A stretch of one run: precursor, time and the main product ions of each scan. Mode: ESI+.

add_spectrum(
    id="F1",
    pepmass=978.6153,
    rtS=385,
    mass=[184.0741, 782.0829, 784.5862, 978.6138],
    ab=[11, 2, 100, 17]
)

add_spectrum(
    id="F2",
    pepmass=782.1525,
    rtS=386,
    mass=[125.0009, 184.0728, 772.5770],
    ab=[7, 100, 11]
)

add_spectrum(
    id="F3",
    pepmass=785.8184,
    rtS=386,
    mass=[86.0989, 125.0006, 166.0628, 184.0740, 184.8557, 184.9701, 185.0762, 496.3399, 497.3417, 602.5232, 783.0972],
    ab=[3, 9, 2, 100, 4, 2, 36, 2, 2, 2, 14]
)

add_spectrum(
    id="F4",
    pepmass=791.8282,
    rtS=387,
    mass=[125.0010, 184.0730, 185.0761, 480.3461, 602.5203, 649.5185, 650.5212, 786.5858],
    ab=[3, 71, 10, 2, 2, 4, 100, 2]
)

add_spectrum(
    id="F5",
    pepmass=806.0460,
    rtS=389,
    mass=[184.0736, 784.5790, 785.5797, 806.0503],
    ab=[100, 7, 32, 30]
)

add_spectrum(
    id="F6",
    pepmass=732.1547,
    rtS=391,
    mass=[86.0980, 125.0009, 184.0739, 185.0767, 713.5957],
    ab=[2, 5, 100, 1, 3]
)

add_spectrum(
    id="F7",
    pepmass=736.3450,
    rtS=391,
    mass=[86.0993, 125.0014, 166.0637, 184.0738, 185.0779, 186.0791, 496.3360, 733.2202, 733.2658, 734.2445, 734.5737],
    ab=[2, 7, 2, 100, 22, 4, 3, 1, 2, 2, 10]
)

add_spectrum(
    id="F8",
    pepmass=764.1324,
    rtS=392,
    mass=[86.1009, 184.0731, 185.0824, 186.0766, 502.3292, 570.5177, 579.5328, 623.5090, 623.5389, 705.4833, 742.5634, 742.5903],
    ab=[2, 25, 2, 5, 4, 4, 100, 8, 5, 16, 5, 2]
)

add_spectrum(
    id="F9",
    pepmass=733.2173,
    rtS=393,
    mass=[86.0977, 125.0004, 125.0135, 166.0645, 184.0732, 185.0753, 186.0658, 714.6072],
    ab=[4, 5, 1, 2, 100, 15, 3, 3]
)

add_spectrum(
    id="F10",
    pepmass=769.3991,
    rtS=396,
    mass=[86.0987, 125.0008, 184.0734, 185.0762, 760.5813, 761.5975, 767.1431, 767.1953, 767.2563],
    ab=[2, 6, 100, 10, 60, 1, 3, 2, 1]
)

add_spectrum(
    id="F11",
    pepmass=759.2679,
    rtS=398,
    mass=[60.0845, 86.0984, 124.9995, 184.0734, 185.0764, 185.1050, 557.5623, 756.2407],
    ab=[1, 2, 6, 100, 13, 1, 1, 4]
)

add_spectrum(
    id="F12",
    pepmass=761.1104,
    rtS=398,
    mass=[86.0988, 125.0005, 166.0626, 184.0737, 184.8552, 496.3386, 504.3414, 577.5139, 758.1780],
    ab=[4, 8, 1, 100, 1, 2, 1, 1, 6]
)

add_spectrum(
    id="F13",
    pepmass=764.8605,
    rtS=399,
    mass=[125.0008, 184.0733, 185.0763, 186.0778, 187.0806, 579.5331],
    ab=[3, 81, 41, 40, 10, 100]
)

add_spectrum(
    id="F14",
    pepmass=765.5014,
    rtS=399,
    mass=[97.1000, 184.0736, 185.0791, 186.0786, 187.0817, 188.0826, 253.2552, 254.2614, 327.2944, 328.2895, 579.5284, 580.5361, 624.4913, 763.1898],
    ab=[2, 22, 12, 14, 4, 2, 3, 1, 4, 3, 16, 100, 5, 1]
)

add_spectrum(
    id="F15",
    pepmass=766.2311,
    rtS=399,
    mass=[184.0737, 185.0781, 186.0812, 580.5305, 581.5373, 625.5164],
    ab=[63, 7, 18, 80, 29, 100]
)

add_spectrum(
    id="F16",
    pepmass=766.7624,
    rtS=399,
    mass=[125.0001, 184.0731, 339.2872, 341.3039, 480.3397, 577.5245, 579.5317, 580.5333, 581.5395, 583.5209, 625.5173, 764.1381],
    ab=[2, 65, 2, 5, 2, 2, 2, 3, 17, 2, 100, 4]
)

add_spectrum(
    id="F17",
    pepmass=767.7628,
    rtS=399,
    mass=[184.0728, 185.0760, 339.2867, 342.3144, 578.5187, 580.5427, 581.5372, 582.5392, 625.5236, 626.5203, 708.5037, 760.5795, 765.1076, 765.1688],
    ab=[69, 9, 3, 3, 4, 4, 2, 4, 6, 100, 5, 5, 2, 3]
)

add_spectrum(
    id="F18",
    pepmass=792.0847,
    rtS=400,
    mass=[125.0000, 184.0730, 504.3507],
    ab=[4, 100, 5]
)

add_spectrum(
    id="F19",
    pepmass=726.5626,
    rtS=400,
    mass=[117.0725, 121.1027, 133.1017, 137.1279, 147.1158, 185.1320, 186.1287, 191.1785, 200.1518, 201.1683, 203.1814, 204.1852, 266.2814, 267.2840, 268.2915, 279.2667, 330.2799, 331.2804, 361.2749, 362.2790, 363.2795, 364.2611, 365.2645, 366.2688, 485.2857, 486.2862, 583.5155, 585.5148, 708.5292, 724.2269, 724.2456],
    ab=[3, 2, 3, 6, 3, 5, 2, 3, 3, 4, 4, 3, 3, 8, 5, 2, 3, 2, 57, 100, 64, 39, 54, 35, 11, 6, 9, 62, 14, 2, 6]
)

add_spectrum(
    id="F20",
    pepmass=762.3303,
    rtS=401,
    mass=[86.0980, 125.0011, 184.0737, 185.0769, 186.0786, 759.1770, 759.2091, 760.1622, 760.5798],
    ab=[2, 6, 100, 20, 3, 2, 1, 2, 2]
)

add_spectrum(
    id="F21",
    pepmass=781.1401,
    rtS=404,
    mass=[86.0989, 124.9996, 166.0682, 184.0736, 479.3271, 526.3402, 639.5369, 760.5878, 778.1022],
    ab=[3, 7, 2, 100, 3, 4, 7, 6, 4]
)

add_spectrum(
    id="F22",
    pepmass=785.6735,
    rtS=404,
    mass=[86.0983, 125.0007, 184.0734, 185.0766, 186.0780, 767.6364, 783.1150, 783.1685],
    ab=[1, 2, 100, 21, 5, 3, 2, 2]
)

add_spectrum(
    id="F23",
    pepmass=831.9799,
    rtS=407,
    mass=[146.9806, 184.0728, 184.1006, 186.0821, 506.3534, 526.3126, 648.5601, 648.5790, 772.5446, 772.5701, 773.4952, 786.6362, 829.0063],
    ab=[12, 100, 6, 13, 5, 8, 50, 51, 31, 80, 10, 13, 7]
)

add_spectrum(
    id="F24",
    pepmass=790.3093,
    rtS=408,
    mass=[86.0980, 125.0004, 126.0063, 166.0656, 183.7814, 184.0745, 184.8673, 185.0774, 186.0787, 186.8017, 187.0930, 524.3737, 525.3659, 526.3751, 786.6057, 787.1248, 787.6027, 787.6462],
    ab=[2, 12, 2, 1, 1, 100, 1, 44, 10, 2, 3, 2, 2, 2, 3, 2, 51, 2]
)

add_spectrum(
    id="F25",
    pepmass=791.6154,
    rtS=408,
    mass=[125.0048, 184.0714, 185.0773, 186.0776, 187.0825, 188.0798, 605.5735, 606.5406, 789.1095, 791.6104],
    ab=[3, 14, 7, 8, 2, 2, 2, 1, 1, 100]
)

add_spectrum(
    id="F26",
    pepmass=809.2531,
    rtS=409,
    mass=[184.0738, 603.5375, 625.5140, 625.5400, 651.5713, 749.4960, 749.5250, 750.5082, 789.6201, 791.6547, 807.0609],
    ab=[100, 6, 14, 6, 2, 7, 5, 4, 6, 6, 2]
)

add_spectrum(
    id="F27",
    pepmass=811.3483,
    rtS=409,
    mass=[86.0988, 125.0004, 166.0629, 184.0737, 185.0759, 524.3691, 808.0347, 809.0392],
    ab=[2, 5, 1, 100, 6, 1, 3, 2]
)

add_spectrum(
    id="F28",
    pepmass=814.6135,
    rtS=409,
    mass=[184.0733, 185.0763, 186.0777, 187.0807, 812.0472, 814.6116],
    ab=[14, 6, 5, 1, 1, 100]
)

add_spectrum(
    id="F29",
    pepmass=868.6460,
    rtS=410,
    mass=[184.0725, 184.0936, 502.3208, 808.5664, 810.5975, 810.6328, 868.6508],
    ab=[18, 2, 4, 2, 100, 15, 17]
)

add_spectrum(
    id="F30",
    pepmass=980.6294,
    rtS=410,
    mass=[184.0732, 786.5998, 980.6312],
    ab=[10, 100, 13]
)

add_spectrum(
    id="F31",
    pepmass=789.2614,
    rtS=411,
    mass=[86.0986, 125.0015, 184.0739, 185.0772, 186.0786, 786.0893, 786.1194],
    ab=[2, 5, 100, 29, 11, 2, 2]
)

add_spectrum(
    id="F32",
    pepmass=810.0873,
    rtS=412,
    mass=[86.0990, 125.0004, 184.0741, 626.5202, 750.5131, 791.6431],
    ab=[2, 3, 100, 2, 2, 3]
)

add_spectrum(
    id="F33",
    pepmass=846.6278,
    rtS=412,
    mass=[86.0978, 125.0003, 184.0740, 185.0779, 506.3652, 749.5026, 787.5782, 787.6077, 787.6320, 788.6049, 808.5925, 836.6083, 836.6522, 843.9484, 846.6339],
    ab=[1, 1, 33, 2, 1, 2, 1, 2, 2, 21, 2, 5, 1, 1, 100]
)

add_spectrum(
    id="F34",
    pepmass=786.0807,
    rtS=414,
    mass=[125.0013, 184.0737, 185.0762, 502.3309, 506.3463, 784.0757, 784.1113, 784.1613, 786.0740],
    ab=[3, 100, 2, 1, 1, 2, 5, 2, 3]
)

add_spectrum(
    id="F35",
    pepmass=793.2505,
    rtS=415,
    mass=[184.0726, 184.0829, 478.3369, 479.3232, 503.3727, 651.5332, 651.5604, 652.5319, 652.5530, 775.6170, 782.5821, 786.5897, 786.6064],
    ab=[9, 6, 10, 1, 4, 100, 11, 31, 13, 6, 3, 2, 5]
)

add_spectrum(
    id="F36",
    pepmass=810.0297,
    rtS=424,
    mass=[86.1009, 124.9996, 184.0730, 185.0802, 652.5441, 784.5824, 796.6289],
    ab=[2, 5, 100, 3, 4, 1, 7]
)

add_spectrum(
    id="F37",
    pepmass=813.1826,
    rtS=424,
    mass=[86.0981, 125.0004, 184.0733, 524.3680, 629.5469, 810.0271, 811.6146],
    ab=[2, 5, 100, 2, 2, 3, 2]
)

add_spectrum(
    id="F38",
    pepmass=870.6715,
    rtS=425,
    mass=[184.0733, 810.0358, 812.6150],
    ab=[15, 1, 100]
)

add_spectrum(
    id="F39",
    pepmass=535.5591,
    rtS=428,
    mass=[121.1004, 252.2685, 253.2727, 264.2685, 265.2720, 270.2809, 271.2837, 282.2786, 283.2826, 505.5179, 517.5153, 533.8307],
    ab=[1, 7, 9, 96, 100, 2, 2, 14, 12, 6, 19, 1]
)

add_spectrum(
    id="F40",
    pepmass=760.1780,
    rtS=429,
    mass=[86.0984, 125.0002, 184.0737, 741.6207, 757.2698],
    ab=[2, 4, 100, 4, 2]
)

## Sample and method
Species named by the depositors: Homo sapiens/Rattus norvegicus
Run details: method: QTOF positive mode
Data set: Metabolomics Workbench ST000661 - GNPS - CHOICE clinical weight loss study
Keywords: Metabolomics Workbench, ST000661, MS analysis
Accession: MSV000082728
